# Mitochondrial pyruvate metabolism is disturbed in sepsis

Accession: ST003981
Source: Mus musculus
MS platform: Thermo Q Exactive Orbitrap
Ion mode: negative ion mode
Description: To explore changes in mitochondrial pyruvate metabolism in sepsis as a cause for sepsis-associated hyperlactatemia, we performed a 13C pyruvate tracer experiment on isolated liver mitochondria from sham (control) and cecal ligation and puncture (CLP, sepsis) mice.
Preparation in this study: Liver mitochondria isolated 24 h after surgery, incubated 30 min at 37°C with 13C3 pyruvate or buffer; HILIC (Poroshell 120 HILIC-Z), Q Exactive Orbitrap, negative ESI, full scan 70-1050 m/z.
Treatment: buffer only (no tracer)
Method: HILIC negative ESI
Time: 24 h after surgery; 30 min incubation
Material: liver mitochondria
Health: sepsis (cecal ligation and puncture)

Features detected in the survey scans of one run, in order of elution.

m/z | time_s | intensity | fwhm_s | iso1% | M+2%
154.014 | 753 | 2.6e6 | 33 | 6 | -
147.030 | 753 | 6.4e5 | 16 | - | -
230.103 | 753 | 5.2e5 | 64 | - | -
112.040 | 754 | 5.5e5 | 120 | - | -
186.077 | 755 | 1.4e6 | 125 | - | -
212.074 | 758 | 1.3e7 | 21 | - | -
181.050 | 758 | 6.0e5 | 17 | - | -
113.024 | 760 | 4.6e6 | 132 | - | -
138.056 | 761 | 1.1e6 | 17 | - | -
212.056 | 762 | 5.0e5 | 55 | - | -
198.077 | 763 | 8.8e5 | 55 | - | -
210.077 | 763 | 5.5e5 | 58 | - | -
114.092 | 763 | 2.1e6 | 64 | - | -
144.066 | 764 | 2.4e6 | 250 | - | -
228.087 | 764 | 4.8e5 | 55 | - | -
147.030 | 767 | 7.5e5 | 9 | - | -
212.074 | 767 | 1.3e7 | 5 | - | -
169.048 | 767 | 2.7e6 | 46 | 8 | -
157.050 | 767 | 9.4e5 | 112 | - | -
113.022 | 768 | 8.4e5 | 105 | - | -
186.973 | 768 | 7.1e5 | 135 | - | -
173.101 | 769 | 4.5e5 | 129 | - | -
172.061 | 769 | 4.5e5 | 206 | - | -
316.138 | 769 | 5.5e5 | 48 | - | -
147.030 | 770 | 7.1e5 | 3 | - | -
130.944 | 771 | 1.1e7 | 17 | - | -
432.046 | 771 | 1.6e6 | 63 | - | -
230.175 | 771 | 7.4e5 | 222 | - | -
168.066 | 772 | 9.2e5 | 443 | - | -
212.074 | 773 | 1.3e7 | 7 | - | -
117.019 | 773 | 4.8e6 | 27 | - | -
304.096 | 773 | 9.9e5 | 17 | - | -
147.030 | 774 | 9.3e5 | 7 | - | -
242.139 | 775 | 2.4e6 | 90 | 16 | -
302.159 | 775 | 8.4e5 | 86 | - | -
245.113 | 775 | 5.7e5 | 18 | - | -
117.019 | 776 | 4.8e6 | 10 | - | -
379.120 | 776 | 7.5e5 | 4 | - | -
259.129 | 778 | 9.9e5 | 17 | - | -
212.074 | 780 | 1.2e7 | 5 | - | -
379.120 | 780 | 1.6e6 | 5 | - | -
116.928 | 782 | 1.3e7 | 6 | - | -
612.349 | 782 | 8.9e5 | 23 | 29 | -
318.111 | 782 | 6.6e5 | 19 | - | -
803.240 | 785 | 5.8e5 | 29 | - | -
167.069 | 786 | 1.6e6 | 2 | - | -
87.046 | 786 | 1.3e6 | 6 | - | -
89.049 | 786 | 8.4e5 | 41 | - | -
145.074 | 786 | 5.2e5 | 3 | - | -
380.132 | 787 | 2.4e6 | 10 | - | -
781.258 | 791 | 1.5e6 | 22 | - | -
379.146 | 792 | 3.6e6 | 21 | 5 | -
117.019 | 792 | 7.0e6 | 8 | - | -
402.119 | 793 | 2.0e6 | 33 | 15 | -
759.277 | 793 | 1.4e6 | 13 | 30 | 10
99.009 | 793 | 1.3e6 | 7 | - | -
479.060 | 794 | 3.3e6 | 20 | 18 | -
94.786 | 794 | 8.4e5 | 20 | - | -
436.052 | 794 | 8.0e5 | 29 | 20 | -
477.111 | 794 | 4.3e5 | 24 | - | -
335.144 | 795 | 5.2e5 | 22 | - | -
185.045 | 795 | 4.9e5 | 12 | - | -
782.262 | 795 | 4.7e5 | 22 | - | -
99.009 | 796 | 1.3e6 | 4 | - | -
578.329 | 796 | 1.2e6 | 37 | - | -
401.116 | 796 | 1.4e7 | 32 | - | -
611.144 | 796 | 7.5e5 | 18 | 28 | -
321.128 | 796 | 6.0e5 | 30 | - | -
212.074 | 798 | 1.3e7 | 3 | - | -
417.090 | 798 | 4.2e5 | 30 | - | -
103.004 | 799 | 3.5e6 | 27 | - | -
99.009 | 799 | 1.3e6 | 2 | - | -
379.122 | 800 | 2.6e6 | 8 | - | -
212.074 | 801 | 1.4e7 | 3 | - | -
115.040 | 801 | 8.3e6 | 18 | - | -
130.944 | 801 | 7.6e6 | 15 | - | -
147.030 | 803 | 2.0e6 | 12 | - | -
126.019 | 804 | 7.8e5 | 38 | - | -
130.944 | 804 | 8.0e6 | 4 | - | -
116.928 | 805 | 1.3e7 | 19 | - | -
115.040 | 805 | 1.1e7 | 4 | - | -
133.014 | 805 | 6.1e6 | 10 | - | -
147.030 | 805 | 2.6e6 | 3 | - | -
423.098 | 806 | 7.5e5 | 25 | - | -
146.046 | 807 | 7.6e5 | 26 | - | -
116.928 | 807 | 1.3e7 | 3 | - | -
247.056 | 807 | 8.9e5 | 18 | - | -
212.910 | 808 | 6.7e5 | 23 | - | -
190.054 | 809 | 3.5e6 | 17 | 5 | 5
127.040 | 810 | 3.8e6 | 74 | - | -
261.072 | 810 | 1.3e6 | 17 | - | -
261.123 | 810 | 4.3e5 | 42 | - | -
112.985 | 810 | 1.3e7 | 14 | - | -
147.030 | 811 | 3.9e6 | 5 | - | -
116.928 | 811 | 1.4e7 | 5 | - | -
133.014 | 813 | 1.2e7 | 8 | - | -
130.944 | 813 | 8.6e6 | 8 | - | -
169.048 | 813 | 1.1e6 | 63 | - | -
226.108 | 813 | 1.0e6 | 34 | 15 | -
275.087 | 813 | 7.0e5 | 19 | - | -
629.134 | 815 | 1.1e6 | 18 | 24 | -
251.055 | 816 | 4.9e5 | 14 | - | -
274.165 | 817 | 9.7e5 | 46 | 16 | -
323.027 | 817 | 7.0e5 | 17 | - | -
417.081 | 818 | 5.6e6 | 17 | 16 | 2
130.944 | 819 | 8.7e6 | 9 | - | -
191.019 | 819 | 1.3e6 | 73 | - | -
217.002 | 819 | 9.1e5 | 21 | - | -
379.124 | 819 | 4.6e5 | 12 | - | -
185.045 | 819 | 4.4e5 | 58 | - | -
99.009 | 820 | 1.5e6 | 542 | - | -
228.196 | 820 | 5.7e5 | 39 | - | -
379.122 | 820 | 5.2e5 | 17 | - | -
191.092 | 824 | 1.2e6 | 43 | - | -
179.035 | 825 | 5.8e5 | 29 | - | -
433.054 | 828 | 3.0e6 | 19 | 16 | -
161.082 | 828 | 1.3e6 | 67 | - | -
479.060 | 829 | 1.0e6 | 20 | - | -
214.108 | 832 | 7.9e5 | 128 | - | -
85.066 | 832 | 4.6e5 | 44 | - | -
587.029 | 832 | 1.5e6 | 22 | 18 | -
130.944 | 836 | 8.9e6 | 20 | - | -
143.071 | 836 | 4.9e6 | 81 | - | -
232.939 | 836 | 6.9e5 | 20 | - | -
215.936 | 836 | 5.7e5 | 22 | - | -
165.040 | 836 | 4.8e5 | 16 | - | -
628.056 | 837 | 9.5e5 | 20 | - | -
351.055 | 837 | 7.8e5 | 17 | - | -
252.123 | 837 | 7.6e5 | 31 | - | -
535.037 | 840 | 1.1e6 | 17 | 18 | -
129.019 | 841 | 6.9e6 | 26 | - | -
158.082 | 841 | 3.0e6 | 59 | - | -
197.043 | 841 | 3.0e6 | 35 | - | -
182.082 | 841 | 1.0e6 | 65 | - | -
166.051 | 842 | 4.8e5 | 52 | - | -
135.018 | 843 | 7.1e5 | 32 | - | -
185.043 | 844 | 5.3e5 | 127 | - | -
145.014 | 845 | 7.5e6 | 8 | - | -
254.102 | 847 | 2.3e6 | 46 | 14 | -
169.012 | 847 | 9.3e5 | 39 | - | -
127.001 | 848 | 1.5e6 | 140 | - | -
163.025 | 848 | 8.8e5 | 27 | - | -
145.014 | 849 | 1.3e7 | 3 | - | -
183.027 | 849 | 4.8e5 | 73 | - | -
174.040 | 851 | 5.6e5 | 24 | - | -
161.045 | 851 | 5.6e6 | 463 | 7 | -
172.958 | 851 | 3.5e6 | 135 | - | -
154.947 | 851 | 7.3e5 | 135 | - | -
170.046 | 851 | 5.0e5 | 21 | - | -
227.148 | 851 | 4.4e5 | 86 | - | -
210.038 | 853 | 4.6e5 | 17 | - | -
147.012 | 855 | 4.4e5 | 22 | - | -
149.009 | 856 | 7.8e5 | 39 | - | -
588.075 | 857 | 8.8e5 | 18 | - | -
341.242 | 858 | 1.3e6 | 109 | - | -
131.035 | 858 | 6.4e6 | 54 | 6 | -
129.092 | 858 | 1.1e6 | 90 | - | -
186.973 | 858 | 8.1e5 | 132 | - | -
203.056 | 859 | 9.7e5 | 32 | - | -
130.087 | 859 | 7.7e5 | 64 | - | -
182.118 | 861 | 5.8e5 | 92 | - | -
96.960 | 863 | 8.0e6 | 35 | - | -
279.097 | 863 | 6.5e5 | 18 | - | -
135.030 | 863 | 5.0e5 | 26 | - | -
286.165 | 865 | 7.9e5 | 122 | - | -
270.134 | 865 | 6.3e5 | 42 | - | -
155.071 | 866 | 8.0e6 | 23 | - | -
166.996 | 866 | 2.7e6 | 24 | - | -
242.175 | 866 | 5.4e5 | 76 | - | -
244.938 | 868 | 1.1e6 | 26 | - | -
299.920 | 868 | 6.7e5 | 17 | - | -
174.085 | 868 | 5.3e5 | 45 | - | -
227.017 | 868 | 4.7e5 | 21 | - | -
147.018 | 868 | 4.5e5 | 24 | - | -
130.944 | 869 | 9.4e6 | 32 | - | -
118.998 | 869 | 1.0e6 | 28 | - | -
346.053 | 870 | 9.1e5 | 20 | - | -
201.076 | 871 | 1.0e6 | 33 | - | -
276.964 | 873 | 5.0e5 | 16 | - | -
200.949 | 873 | 4.8e5 | 26 | - | -
256.118 | 876 | 8.2e5 | 147 | - | -
175.097 | 877 | 7.1e6 | 16 | - | -
131.071 | 877 | 1.3e6 | 62 | - | -
124.040 | 877 | 7.0e5 | 71 | - | -
214.181 | 877 | 6.6e6 | 123 | 12 | -
97.066 | 877 | 7.9e5 | 45 | - | -
173.009 | 877 | 5.6e5 | 28 | - | -
133.014 | 880 | 6.4e6 | 34 | - | -
147.030 | 880 | 2.6e6 | 3 | - | -
141.056 | 880 | 2.5e6 | 60 | - | -
175.025 | 880 | 4.3e5 | 46 | - | -
147.030 | 882 | 2.4e6 | 5 | - | -
116.983 | 882 | 8.4e5 | 28 | - | -
243.894 | 882 | 6.4e5 | 25 | - | -
175.097 | 883 | 1.0e7 | 6 | - | -
226.144 | 883 | 3.0e6 | 110 | - | -
153.056 | 883 | 1.2e6 | 203 | - | -
580.046 | 883 | 1.0e6 | 21 | 17 | -
88.988 | 884 | 1.3e7 | 2 | - | -
558.064 | 884 | 1.2e7 | 20 | 16 | 3
